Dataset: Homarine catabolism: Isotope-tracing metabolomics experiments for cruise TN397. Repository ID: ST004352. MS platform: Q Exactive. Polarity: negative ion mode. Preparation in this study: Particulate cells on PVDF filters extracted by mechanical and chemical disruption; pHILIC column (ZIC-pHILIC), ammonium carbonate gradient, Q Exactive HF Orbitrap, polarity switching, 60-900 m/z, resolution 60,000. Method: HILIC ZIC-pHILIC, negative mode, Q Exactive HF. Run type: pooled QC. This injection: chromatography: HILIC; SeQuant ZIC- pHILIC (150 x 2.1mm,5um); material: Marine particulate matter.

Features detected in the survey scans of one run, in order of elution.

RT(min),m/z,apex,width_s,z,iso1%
24.29,112.0393,2.0e5,73,-,-
24.29,87.0269,5.4e4,12,-,-
24.29,200.0573,5.1e4,10,-,-
24.31,110.0430,2.1e5,75,-,-
24.31,115.0057,5.3e4,35,-,-
24.32,101.0597,2.0e5,42,-,-
24.32,61.0364,9.9e4,19,-,-
24.32,82.9598,6.7e4,56,-,-
24.34,108.0386,5.3e4,36,-,-
24.34,112.0222,5.1e4,45,-,-
24.35,121.0397,5.6e5,13,-,-
24.35,110.0349,5.5e5,91,-,-
24.35,81.0446,4.8e5,17,-,-
24.35,105.0447,4.6e5,94,-,-
24.35,110.0237,2.6e5,72,-,-
24.35,133.0510,2.0e5,46,-,-
24.35,133.0397,1.9e5,11,-,-
24.35,155.0454,1.6e5,69,-,-
24.35,127.0139,1.3e5,71,-,-
24.35,218.0680,4.9e4,54,-,-
24.35,118.0036,4.9e4,24,-,-
24.35,232.0840,4.9e4,6,-,-
24.35,248.9660,4.8e4,6,-,-
24.37,94.0035,2.1e5,72,-,-
24.37,135.0302,1.7e5,68,-,-
24.37,114.0298,5.6e4,28,-,-
24.37,172.0510,5.0e4,15,-,-
24.38,61.0088,1.5e5,10,-,-
24.38,126.0186,1.3e5,37,-,-
24.38,219.0884,4.8e4,8,-,-
24.40,61.9883,6.2e4,13,-,-
24.40,203.0934,4.7e4,12,-,-
24.40,131.0452,4.4e4,14,-,-
24.40,157.0610,4.3e4,9,-,-
24.41,151.0252,5.0e4,8,-,-
24.41,61.0430,4.7e4,7,-,-
24.43,115.0390,2.3e5,90,-,-
24.43,110.0369,5.0e4,20,-,-
24.45,107.0369,4.8e4,57,-,-
24.45,156.9423,4.3e4,12,-,-
24.46,130.0136,6.3e4,38,-,-
24.48,61.0096,8.6e4,13,-,-
24.49,121.0397,5.0e5,6,1,11
24.49,120.0193,2.5e5,83,-,-
24.49,146.0351,2.2e5,73,-,-
24.49,116.0244,1.8e5,73,-,-
24.49,127.0390,4.4e4,25,-,-
24.51,115.0291,5.7e4,6,-,-
24.51,171.0405,5.0e4,17,-,-
24.52,89.0232,1.9e5,85,-,-
24.52,188.0460,4.4e4,9,-,-
24.54,135.0191,1.7e5,72,-,-
24.54,61.0269,9.3e4,26,-,-
24.54,141.0660,6.8e4,44,-,-
24.54,76.9969,4.6e4,21,-,-
24.55,140.0456,3.8e5,43,-,-
24.55,61.0096,1.3e5,6,-,-
24.55,217.0728,6.1e4,28,-,-
24.55,169.0611,5.8e4,47,-,-
24.57,121.0397,4.4e5,4,-,-
24.57,112.0268,4.4e4,12,-,-
24.57,61.0060,4.4e4,6,-,-
24.58,153.0297,1.6e5,60,-,-
24.58,61.0018,1.4e5,8,-,-
24.60,85.0032,3.5e5,48,-,-
24.60,103.0026,5.6e4,57,-,-
24.61,115.0502,1.2e5,61,-,-
24.61,208.9495,5.3e4,36,-,-
24.61,248.9660,4.6e4,9,-,-
24.63,85.0396,1.5e5,72,-,-
24.63,103.0138,5.4e4,52,-,-
24.63,123.0077,4.9e4,27,-,-
24.63,115.0026,4.8e4,39,-,-
24.65,129.0296,2.6e5,63,-,-
24.65,61.9981,9.7e4,11,-,-
24.65,153.0661,5.4e4,67,-,-
24.65,75.0187,5.2e4,15,-,-
24.65,132.0293,4.6e4,19,-,-
24.66,126.0299,1.9e5,67,-,-
24.66,91.0210,1.8e5,39,-,-
24.66,164.0823,5.6e4,33,-,-
24.66,172.0067,4.6e4,18,-,-
24.68,84.0079,3.7e5,72,-,-
24.68,100.0393,2.3e5,89,-,-
24.68,96.0444,6.5e4,22,-,-
24.68,61.0267,4.7e4,7,-,-
24.69,102.0549,8.7e4,55,-,-
24.69,103.0389,8.6e4,27,-,-
24.71,81.0446,5.0e5,22,-,-
24.71,100.0029,3.2e5,69,-,-
24.71,102.0186,1.9e5,65,-,-
24.71,71.0127,1.9e5,66,-,-
24.71,151.0505,1.7e5,71,-,-
24.71,135.0554,1.2e5,83,-,-
24.71,96.0318,8.6e4,26,-,-
24.71,153.0410,5.2e4,30,-,-
24.71,172.0510,4.6e4,15,-,-
24.72,99.0076,9.2e4,60,-,-
24.72,213.0735,4.5e4,12,-,-
24.75,118.0400,3.0e5,94,-,-
24.75,92.0324,1.0e5,72,-,-
24.75,121.0033,6.4e4,41,-,-
24.75,87.0269,6.3e4,35,-,-
24.75,164.9387,5.9e4,18,-,-
24.75,117.0448,5.1e4,45,-,-
24.77,99.0270,7.9e4,55,-,-
24.78,144.0293,7.5e4,24,-,-
24.78,221.0678,5.6e4,54,-,-
24.78,128.0091,5.1e4,34,-,-
24.78,164.0652,5.1e4,14,-,-
24.80,61.0270,8.2e4,15,-,-
24.81,119.0353,5.4e4,32,-,-
24.83,61.0086,1.1e5,9,-,-
24.83,61.0366,6.7e4,6,-,-
24.83,84.0207,4.5e4,33,-,-
24.85,72.9919,4.2e5,68,-,-
24.85,117.0199,8.4e4,40,-,-
24.85,136.0143,8.1e4,56,-,-
24.86,61.0006,5.2e5,42,-,-
24.86,84.0192,2.8e5,75,-,-
24.86,133.0398,1.8e5,33,-,-
24.86,128.0456,7.5e4,16,-,-
24.86,66.0165,4.4e4,10,-,-
24.89,101.0345,2.5e5,74,-,-
24.89,87.0188,2.2e5,72,-,-
24.89,88.0029,2.2e5,88,-,-
24.89,141.0296,2.1e5,72,-,-
24.89,128.0343,1.8e5,65,-,-
24.89,96.0192,1.2e5,70,-,-
24.89,139.0140,8.8e4,63,-,-
24.89,91.0389,8.2e4,54,-,-
24.91,121.0397,5.4e5,21,-,-
24.91,137.0347,5.3e5,72,-,-
24.91,114.0186,4.2e5,74,-,-
24.91,119.0240,4.2e5,72,-,-
24.91,85.0032,3.7e5,19,-,-
24.91,123.0190,3.5e5,71,-,-
24.91,150.0300,2.9e5,71,-,-
24.91,129.0296,2.2e5,7,-,-
24.91,154.0614,1.8e5,72,-,-
24.91,112.0142,1.3e5,37,-,-
24.91,151.0617,1.0e5,10,-,-
24.91,165.0410,8.6e4,20,-,-
24.91,109.0145,6.9e4,25,-,-
24.92,72.0079,3.3e5,74,-,-
24.92,89.0133,1.5e5,83,-,-
24.92,143.0453,1.4e5,65,-,-
24.92,61.0359,1.0e5,21,-,-
24.94,117.0182,1.2e5,26,-,-
24.94,88.0393,9.2e4,36,-,-
24.94,123.0302,8.9e4,9,-,-
24.95,61.9960,5.1e5,74,-,-
